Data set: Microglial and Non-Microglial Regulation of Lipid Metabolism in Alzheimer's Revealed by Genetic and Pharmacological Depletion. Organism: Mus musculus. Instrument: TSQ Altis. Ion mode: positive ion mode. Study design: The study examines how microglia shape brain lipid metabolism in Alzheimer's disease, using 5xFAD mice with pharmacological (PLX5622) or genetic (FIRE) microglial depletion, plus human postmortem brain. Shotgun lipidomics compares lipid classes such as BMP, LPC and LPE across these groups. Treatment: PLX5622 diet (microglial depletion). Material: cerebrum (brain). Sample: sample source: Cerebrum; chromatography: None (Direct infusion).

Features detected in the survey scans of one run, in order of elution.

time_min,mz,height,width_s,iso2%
6.52,649.4,1.1e5,4,-
6.52,721.7,9.9e4,6,-
6.52,981.0,6.6e4,11,-
6.52,885.1,4.8e4,6,-
6.52,988.6,4.3e4,4,-
6.53,628.0,9.8e4,7,-
6.53,990.6,6.4e4,3,-
6.53,614.5,5.8e4,13,-
6.53,945.7,4.2e4,8,-
6.53,918.4,3.9e4,8,-
6.53,986.3,3.7e4,4,-
6.53,996.1,3.6e4,12,-
6.53,982.8,3.0e4,10,-
6.55,730.4,1.7e5,7,-
6.55,685.6,1.5e5,3,-
6.55,729.5,1.3e5,10,-
6.55,919.5,1.1e5,4,-
6.55,913.7,1.0e5,21,-
6.55,920.1,4.9e4,4,-
6.55,911.1,4.3e4,7,-
6.55,960.9,4.0e4,20,-
6.55,939.1,2.5e4,6,-
6.56,754.8,1.4e5,10,-
6.56,664.2,1.4e5,7,-
6.56,667.5,8.7e4,10,-
6.56,717.2,7.5e4,7,-
6.56,901.7,6.8e4,3,-
6.56,976.6,4.6e4,14,-
6.56,994.7,3.0e4,18,-
6.56,933.2,2.5e4,10,-
6.57,726.6,2.2e5,3,-
6.57,623.3,2.0e5,3,-
6.57,622.4,1.6e5,4,-
6.57,912.8,1.0e5,3,-
6.57,684.4,9.8e4,8,-
6.57,619.3,9.6e4,6,-
6.57,618.5,9.6e4,4,-
6.57,663.0,9.0e4,10,-
6.57,977.4,6.9e4,9,-
6.57,965.2,5.2e4,11,-
6.59,883.6,1.5e5,4,-
6.59,625.3,1.2e5,3,-
6.59,891.5,8.2e4,4,-
6.59,964.5,6.8e4,11,-
6.59,630.2,6.6e4,7,-
6.59,940.0,6.5e4,6,-
6.59,617.9,6.5e4,10,-
6.59,625.9,6.0e4,10,-
6.59,987.7,4.8e4,14,-
6.59,614.9,4.7e4,11,-
6.59,916.7,4.5e4,14,-
6.59,982.1,4.1e4,18,-
6.60,712.4,1.9e5,6,-
6.60,851.5,1.7e5,5,-
6.60,709.5,1.3e5,8,-
6.60,652.4,1.1e5,11,-
6.60,859.5,9.1e4,16,-
6.60,922.5,8.4e4,4,-
6.60,617.1,8.1e4,8,-
6.60,715.3,5.9e4,19,-
6.60,655.6,5.8e4,6,-
6.60,921.9,4.7e4,9,-
6.60,705.1,4.4e4,10,-
6.60,893.1,4.0e4,9,-
6.60,970.2,3.7e4,14,-
6.61,745.6,2.4e5,4,-
6.61,601.4,2.2e5,3,-
6.61,602.2,1.4e5,3,-
6.61,600.4,1.3e5,5,-
6.61,634.4,1.3e5,2,-
6.61,914.5,1.1e5,14,-
6.61,987.4,9.3e4,5,-
6.61,904.6,8.2e4,6,-
6.61,955.4,7.4e4,11,-
6.61,651.1,7.0e4,9,-
6.61,903.6,6.6e4,11,-
6.61,907.6,6.0e4,14,-
6.61,610.0,5.4e4,6,-
6.61,867.2,5.1e4,9,-
6.61,931.1,4.2e4,17,-
6.61,995.6,3.5e4,13,-
6.61,981.5,3.1e4,6,-
6.63,612.0,9.6e4,9,-
6.63,909.5,8.7e4,6,-
6.63,613.8,6.9e4,10,-
6.63,701.1,6.4e4,6,-
6.63,621.8,5.7e4,12,-
6.63,935.2,4.6e4,18,-
6.63,638.1,4.3e4,6,-
6.64,605.2,1.9e5,3,-
6.64,604.2,1.6e5,5,-
6.64,875.5,1.2e5,4,-
6.64,945.2,7.5e4,5,-
6.64,605.7,7.1e4,4,-
6.64,947.5,6.7e4,6,-
6.64,878.1,6.4e4,2,-
6.64,962.6,6.4e4,8,-
6.64,690.8,5.2e4,7,-
6.65,620.4,1.7e5,3,-
6.65,621.2,1.6e5,5,-
6.65,831.9,1.1e5,5,-
6.65,927.1,8.5e4,3,-
6.65,928.5,6.6e4,15,-
6.65,631.8,4.6e4,2,-
6.65,631.0,4.5e4,6,-
6.65,982.5,4.3e4,3,-
6.65,956.1,3.8e4,13,-
6.67,658.4,2.3e5,3,-
6.67,757.5,2.1e5,7,-
6.67,864.5,2.0e5,5,-
6.67,863.7,1.5e5,6,-
6.67,619.4,1.4e5,3,-
6.67,942.5,8.6e4,4,-
6.67,867.7,7.3e4,9,-
6.67,660.8,6.3e4,8,-
6.67,669.0,5.2e4,18,-
6.67,967.2,3.7e4,16,-
6.68,610.3,1.3e5,4,-
6.68,611.3,1.1e5,10,-
6.68,660.3,1.0e5,10,-
6.68,614.4,9.2e4,6,-
6.68,608.9,7.4e4,11,-
6.68,914.0,7.4e4,2,-
6.68,993.7,7.2e4,3,-
6.68,603.0,3.8e4,10,-
6.69,644.2,1.5e5,3,-
6.69,643.2,1.3e5,4,-
6.69,678.4,1.1e5,10,-
6.69,669.6,1.1e5,4,-
6.69,859.7,7.8e4,7,-
6.69,656.6,6.2e4,4,-
6.69,961.5,6.0e4,5,-
6.71,886.5,1.9e5,3,-
6.71,639.3,1.2e5,3,-
6.71,640.4,1.0e5,6,-
6.71,666.3,9.2e4,4,-
6.71,972.4,5.1e4,11,-
6.71,667.9,4.8e4,12,-
6.71,911.5,3.9e4,7,-
6.71,980.3,3.7e4,8,-
6.72,663.3,1.8e5,5,-
6.72,664.2,1.4e5,4,-
6.72,665.4,1.3e5,6,-
6.72,948.7,1.0e5,4,-
6.72,948.1,9.2e4,5,-
6.72,886.9,9.1e4,6,-
6.72,717.1,7.1e4,10,-
6.72,844.9,6.4e4,4,-
6.72,990.1,2.9e4,8,-
6.72,921.6,2.9e4,13,-
6.72,992.0,2.8e4,11,-
6.73,645.5,1.8e5,6,-
6.73,648.3,1.0e5,10,-
6.73,704.5,8.8e4,11,-
6.73,750.2,8.8e4,3,-
6.73,968.6,8.2e4,6,-
6.73,683.9,7.6e4,7,-
6.73,955.5,5.3e4,16,-
6.73,888.8,5.1e4,3,-
6.73,967.8,5.1e4,10,-
6.73,868.2,4.8e4,6,-
6.73,983.3,4.4e4,6,-
6.73,618.7,3.9e4,7,-
6.73,927.6,3.8e4,16,-
6.73,685.6,3.7e4,10,-
6.75,690.4,2.2e5,14,-
6.75,971.2,1.7e5,5,-
6.75,877.6,1.4e5,4,-
6.75,650.3,9.7e4,10,-
6.75,973.5,6.1e4,4,-
6.75,943.6,5.5e4,9,-
6.75,659.7,4.8e4,7,-
6.75,971.9,4.6e4,18,-
6.75,865.0,4.4e4,6,-
6.75,983.7,3.6e4,15,-
6.76,702.3,2.4e5,3,-
6.76,706.4,1.9e5,8,-
6.76,944.7,1.1e5,4,-
6.76,882.0,6.2e4,9,-
6.77,691.4,1.9e5,8,-
6.77,906.4,8.4e4,18,-
6.77,949.2,5.4e4,5,-
6.77,911.2,4.8e4,7,-
6.77,665.0,3.4e4,14,-
6.79,616.3,2.4e5,3,-
6.79,615.5,2.1e5,3,-
6.79,885.6,1.1e5,5,-
6.79,699.6,9.7e4,4,-
6.79,892.2,7.3e4,6,-
6.79,865.8,7.1e4,6,-
6.79,624.0,6.0e4,7,-
6.79,998.6,5.4e4,10,-
6.79,897.3,5.3e4,9,-
6.79,999.0,5.1e4,5,-
6.79,997.6,4.1e4,15,-
6.79,981.5,3.7e4,6,-
6.79,614.1,3.3e4,6,-
6.79,908.0,2.6e4,4,-
6.80,639.3,1.1e5,3,-
6.80,960.5,6.8e4,6,-
